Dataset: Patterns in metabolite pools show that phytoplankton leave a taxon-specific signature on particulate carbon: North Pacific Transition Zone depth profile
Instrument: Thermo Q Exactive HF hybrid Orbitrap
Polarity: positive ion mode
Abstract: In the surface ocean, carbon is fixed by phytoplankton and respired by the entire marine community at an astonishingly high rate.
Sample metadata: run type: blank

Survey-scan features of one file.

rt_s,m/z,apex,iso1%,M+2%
343,336.326,4.8e4,-,-
344,134.090,1.8e5,-,-
344,148.039,3.1e4,-,-
344,182.105,5.7e4,-,-
344,164.093,3.8e4,-,-
345,253.093,3.8e4,-,-
345,578.274,3.2e4,-,-
346,134.090,2.1e5,-,-
346,180.096,1.4e5,-,-
346,133.084,1.2e5,-,-
346,114.055,4.3e4,-,-
346,177.102,4.0e4,-,-
346,181.014,3.9e4,-,-
346,220.133,3.2e4,-,-
347,135.097,1.6e5,-,-
347,182.109,1.4e5,-,-
347,506.040,3.9e4,-,-
347,234.134,3.3e4,-,-
347,211.300,3.3e4,-,-
347,251.985,3.1e4,-,-
348,399.912,1.2e5,-,-
348,551.211,9.7e4,-,-
348,193.144,4.7e4,-,-
348,153.139,4.4e4,-,-
348,280.170,3.7e4,-,-
348,62.982,3.3e4,-,-
348,206.129,3.2e4,-,-
348,383.400,3.1e4,-,-
349,339.621,1.8e5,25,-
349,283.166,4.0e4,-,-
350,275.937,3.4e4,-,-
351,221.084,7.0e4,-,-
351,176.093,4.0e4,-,-
351,315.043,3.6e4,-,-
351,415.777,3.3e4,-,-
352,111.075,3.1e4,-,-
353,115.095,3.8e4,-,-
353,249.185,3.8e4,-,-
354,178.098,7.6e4,-,-
354,340.123,5.7e4,-,-
354,342.218,3.2e4,-,-
354,243.135,3.2e4,-,-
354,144.081,3.1e4,-,-
354,343.150,2.2e5,-,-
354,244.133,5.7e4,-,-
354,167.101,4.2e4,-,-
355,218.139,1.0e5,-,-
355,183.113,5.2e4,-,-
355,121.084,4.4e4,-,-
355,139.988,3.6e4,-,-
356,500.193,6.7e4,-,-
356,117.103,4.2e4,-,-
356,113.084,3.5e4,-,-
356,98.097,3.5e4,-,-
356,189.961,3.2e4,-,-
357,200.092,5.9e4,-,-
357,328.842,3.9e4,-,-
359,658.251,6.1e4,-,-
359,103.055,5.3e4,-,-
359,245.117,4.7e4,-,-
359,244.119,3.9e4,-,-
359,332.186,3.8e4,-,-
359,180.045,3.7e4,-,-
360,365.207,1.3e5,-,-
360,192.113,6.7e4,-,-
360,145.097,3.8e4,-,-
361,249.123,3.9e4,-,-
362,634.271,3.4e4,-,-
362,186.222,3.2e4,-,-
364,147.055,3.1e4,-,-
365,62.982,3.6e4,-,-
365,336.148,3.3e4,-,-
365,192.123,2.3e5,-,-
365,126.078,1.2e5,-,-
365,161.096,3.8e4,-,-
366,128.131,1.3e5,-,-
366,656.755,7.5e4,-,-
366,139.098,6.4e4,-,-
366,186.113,6.4e4,-,-
366,373.962,3.9e4,-,-
366,100.051,3.8e4,-,-
367,226.180,3.4e4,-,-
368,158.118,3.5e4,-,-
369,222.149,4.4e4,-,-
369,236.910,4.1e4,-,-
369,149.060,4.0e4,-,-
369,177.102,3.6e4,-,-
369,108.056,3.6e4,-,-
369,262.144,3.5e4,-,-
369,370.821,3.4e4,-,-
369,135.092,3.3e4,-,-
370,241.155,1.8e5,-,-
370,144.066,7.1e4,-,-
370,219.124,4.8e4,-,-
370,107.050,4.4e4,-,-
370,244.264,4.3e4,-,-
370,313.044,3.7e4,-,-
370,189.002,3.5e4,-,-
370,209.129,3.4e4,-,-
371,550.710,1.8e5,-,-
371,243.207,6.1e4,-,-
371,867.340,5.5e4,-,-
371,176.093,4.0e4,-,-
372,467.147,4.3e4,-,-
373,280.264,9.6e4,-,-
373,195.124,7.3e4,-,-
373,146.081,5.4e4,-,-
373,288.144,4.1e4,-,-
373,695.323,3.9e4,-,-
373,634.271,3.6e4,-,-
373,189.961,3.4e4,-,-
373,256.264,3.2e4,-,-
373,274.274,3.1e4,-,-
374,210.160,1.3e5,-,-
374,551.709,7.1e4,-,-
374,150.066,5.9e4,-,-
374,179.118,4.9e4,-,-
374,122.060,3.6e4,-,-
374,211.108,3.5e4,-,-
374,197.129,3.4e4,-,-
374,421.233,3.4e4,-,-
375,142.086,1.4e5,-,-
375,193.109,7.8e4,-,-
375,136.076,4.2e4,-,-
375,174.103,4.0e4,-,-
375,229.155,3.5e4,-,-
375,299.160,3.2e4,-,-
375,240.171,3.1e4,-,-
375,256.059,4.8e4,-,-
375,206.129,3.4e4,-,-
375,156.113,3.3e4,-,-
375,115.095,3.2e4,-,-
375,184.108,3.2e4,-,-
375,283.166,3.1e4,-,-
376,166.975,3.5e4,-,-
376,210.124,3.4e4,-,-
378,230.103,3.9e4,-,-
379,331.202,4.4e4,-,-
380,163.087,6.0e4,-,-
381,155.082,9.6e4,-,-
381,212.895,3.4e4,-,-
382,125.091,1.3e5,-,-
382,373.093,1.1e5,-,-
384,253.110,5.6e4,-,-
384,135.092,3.5e4,-,-
384,147.055,3.5e4,-,-
385,300.192,1.1e5,-,-
385,445.274,8.2e4,-,-
385,246.134,6.7e4,-,-
385,336.148,4.6e4,-,-
385,190.050,4.5e4,-,-
385,280.121,4.2e4,-,-
385,166.050,3.3e4,-,-
385,168.077,1.2e5,-,-
385,339.345,1.0e5,-,-
385,140.959,4.9e4,-,-
385,316.285,4.5e4,-,-
385,194.093,4.1e4,-,-
386,100.059,4.4e4,-,-
386,154.086,3.9e4,-,-
386,132.138,3.4e4,-,-
387,397.912,1.3e5,-,-
387,328.202,4.2e4,-,-
387,145.097,4.0e4,-,-
387,73.077,4.0e4,-,-
387,195.024,4.0e4,-,-
387,299.161,3.3e4,-,-
387,218.104,3.2e4,-,-
387,189.961,3.1e4,-,-
388,193.134,1.4e5,-,-
388,182.104,1.3e5,-,-
388,150.091,4.4e4,-,-
388,284.295,4.3e4,-,-
388,132.077,3.7e4,-,-
388,167.101,3.3e4,-,-
388,397.233,3.3e4,-,-
389,162.076,1.6e5,-,-
389,352.047,1.1e5,-,-
389,277.199,5.6e4,-,-
389,238.119,3.9e4,-,-
389,132.066,3.7e4,-,-
389,356.938,3.6e4,-,-
390,353.207,7.8e4,-,-
390,342.218,3.5e4,-,-
390,154.061,3.4e4,-,-
391,138.043,8.3e4,-,-
391,602.206,7.0e4,-,-
391,139.988,4.7e4,-,-
391,100.051,4.3e4,-,-
391,111.075,4.3e4,-,-
391,226.108,4.2e4,-,-
391,148.039,3.6e4,-,-
391,215.103,3.5e4,-,-
391,206.129,3.4e4,-,-
393,394.190,5.6e4,-,-
393,225.123,3.6e4,-,-
393,313.044,3.3e4,-,-
394,370.234,6.8e4,-,-
394,242.223,3.9e4,-,-
394,144.077,3.8e4,-,-
394,297.049,3.1e4,-,-
395,380.174,7.0e4,-,-
395,641.277,3.7e4,-,-
395,156.113,3.6e4,-,-
395,153.066,6.2e4,-,-
395,261.160,6.0e4,-,-
395,212.895,3.7e4,-,-
396,268.104,6.2e4,-,-
396,256.300,5.5e4,-,-
396,156.991,4.1e4,-,-
396,93.045,3.9e4,-,-
396,161.082,3.9e4,-,-
396,201.114,3.8e4,-,-
396,220.119,3.3e4,-,-
396,364.136,3.3e4,-,-
396,236.910,3.1e4,-,-
397,227.514,4.2e4,-,-
398,455.189,1.0e5,-,-
398,113.048,4.8e4,-,-
398,244.119,4.4e4,-,-
398,136.076,3.2e4,-,-
399,159.028,6.1e4,-,-
399,147.978,4.4e4,-,-
399,332.186,3.6e4,-,-
399,170.081,3.5e4,-,-
401,164.118,5.9e4,-,-
402,563.135,1.6e5,29,-
402,301.176,5.3e4,-,-
402,102.055,3.6e4,-,-
402,163.116,3.3e4,-,-
403,250.080,4.3e4,-,-
403,218.129,4.0e4,-,-
404,196.145,4.4e4,-,-
404,78.083,3.7e4,-,-
404,219.170,9.2e4,-,-
404,211.144,6.0e4,-,-
404,313.996,4.7e4,-,-
404,330.264,4.1e4,-,-
404,153.139,3.9e4,-,-
405,247.167,1.6e5,-,-
405,504.150,9.2e4,-,-
405,240.143,6.7e4,-,-
405,774.222,6.6e4,-,-
405,166.109,5.6e4,-,-
405,180.102,5.1e4,-,-
405,152.128,4.8e4,-,-
405,238.107,4.8e4,-,-
405,113.084,3.9e4,-,-
405,336.326,3.2e4,-,-
406,168.150,1.7e5,-,-
406,230.060,1.2e5,-,-
406,170.093,6.3e4,-,-
406,99.092,5.8e4,-,-
406,256.166,5.7e4,-,-
406,288.144,5.2e4,-,-
406,193.144,3.9e4,-,-
406,297.160,3.7e4,-,-
407,207.171,1.1e5,-,-
407,110.080,5.1e4,-,-
407,204.113,4.4e4,-,-
407,131.163,4.3e4,-,-
407,249.185,3.7e4,-,-
408,325.114,1.1e5,-,-
408,609.694,8.4e4,-,-
408,158.081,5.8e4,-,-
408,164.093,4.7e4,-,-
408,138.091,4.3e4,-,-
408,234.134,4.0e4,-,-
408,163.075,3.9e4,-,-
409,219.124,4.9e4,-,-
409,196.145,4.5e4,-,-
409,177.077,4.5e4,-,-
409,243.134,4.1e4,-,-
410,181.022,8.4e4,-,-
410,75.905,7.7e4,-,-
410,76.248,7.3e4,-,-
410,195.123,5.4e4,-,-
410,101.060,4.8e4,-,-
410,156.991,4.3e4,-,-
410,168.088,3.9e4,-,-
411,313.044,4.5e4,-,-
411,294.968,4.3e4,-,-
411,465.045,3.7e4,-,-
411,338.161,3.7e4,-,-
411,315.044,3.2e4,-,-
412,431.003,1.2e5,-,-
412,490.058,1.1e5,-,-
412,517.938,9.9e4,-,-
412,288.290,5.3e4,-,-
412,76.125,4.9e4,-,-
412,208.033,4.4e4,-,-
412,212.895,4.1e4,-,-
413,225.207,2.0e5,-,-
413,179.024,1.8e5,-,-
413,267.957,1.8e5,-,-
413,463.046,9.1e4,-,-
413,416.987,6.1e4,-,-
413,194.093,5.6e4,-,-
413,244.119,4.9e4,-,-
413,121.076,4.8e4,-,-
413,358.887,4.5e4,-,-
413,140.071,4.3e4,-,-
413,176.118,3.5e4,-,-
413,97.065,3.4e4,-,-
413,269.955,1.7e5,-,-
413,326.056,1.5e5,-,-
413,414.989,1.2e5,-,-
413,519.936,9.9e4,-,-
413,245.117,7.8e4,-,-
413,492.056,5.2e4,-,-
413,472.895,3.6e4,-,-
414,193.155,1.0e5,-,-
414,206.035,9.4e4,-,-
414,206.046,5.4e4,-,-
414,271.953,4.3e4,-,-
414,385.197,3.6e4,-,-
414,387.978,3.3e4,-,-
415,117.103,9.8e4,-,-
415,147.977,6.0e4,-,-
416,76.028,5.0e4,-,-
416,122.060,3.8e4,-,-
416,187.098,3.2e4,-,-
416,93.045,3.2e4,-,-
417,129.077,7.6e4,-,-
417,299.161,4.2e4,-,-
417,209.128,3.3e4,-,-
418,113.048,1.5e5,-,-
418,134.033,1.4e5,-,-
418,135.067,8.3e4,-,-
418,88.051,6.7e4,-,-
418,225.123,3.9e4,-,-
419,345.120,1.7e5,-,-
419,361.161,1.1e5,-,-
419,127.050,9.2e4,-,-
419,152.118,5.3e4,-,-
419,166.109,5.1e4,-,-
419,154.086,4.3e4,-,-
419,245.150,3.9e4,-,-
419,316.285,3.8e4,-,-
419,168.088,3.3e4,-,-
420,148.097,1.6e5,-,-
420,166.072,5.3e4,-,-
420,156.138,3.3e4,-,-
421,94.041,7.1e4,-,-
421,152.047,6.0e4,-,-
422,206.139,1.9e5,-,-
422,107.090,4.8e4,-,-
422,331.202,4.0e4,-,-
422,297.160,3.7e4,-,-
422,155.118,3.6e4,-,-
422,192.102,3.4e4,-,-
423,187.127,1.3e5,-,-
423,106.065,4.6e4,-,-
423,686.690,4.3e4,-,-
423,149.060,4.2e4,-,-
424,73.077,4.6e4,-,-
425,260.113,4.1e4,-,-
426,154.072,1.1e5,-,-
426,229.118,6.1e4,-,-
426,90.055,4.2e4,-,-
426,302.139,3.9e4,-,-
426,126.086,3.4e4,-,-
426,184.108,3.4e4,-,-
427,167.045,1.7e5,-,-
427,156.991,1.0e5,-,-
427,139.988,5.6e4,-,-
427,195.123,5.6e4,-,-
427,145.097,5.3e4,-,-
427,139.058,5.1e4,-,-
427,212.895,4.9e4,-,-
427,156.102,4.5e4,-,-
427,100.051,4.3e4,-,-
427,60.056,4.2e4,-,-
427,219.124,3.8e4,-,-
427,144.077,3.5e4,-,-
427,176.118,3.2e4,-,-
428,182.067,9.8e4,-,-
428,174.113,8.1e4,-,-
428,187.004,5.8e4,-,-
428,283.283,5.5e4,-,-
428,249.123,4.7e4,-,-
428,154.061,4.0e4,-,-
428,187.999,3.6e4,-,-
429,130.050,1.6e5,-,-
429,63.058,5.9e4,-,-
429,183.113,5.4e4,-,-
429,339.921,4.7e4,-,-
429,166.050,4.6e4,-,-
429,200.103,4.5e4,-,-
429,151.012,4.3e4,-,-
429,115.095,4.1e4,-,-
429,204.113,3.6e4,-,-
430,128.107,4.7e4,-,-
430,177.077,4.1e4,-,-
431,153.074,1.9e5,-,-
431,130.086,1.9e5,-,-
431,150.091,5.1e4,-,-
431,188.128,4.5e4,-,-
431,210.113,6.1e4,-,-
431,190.050,4.5e4,-,-
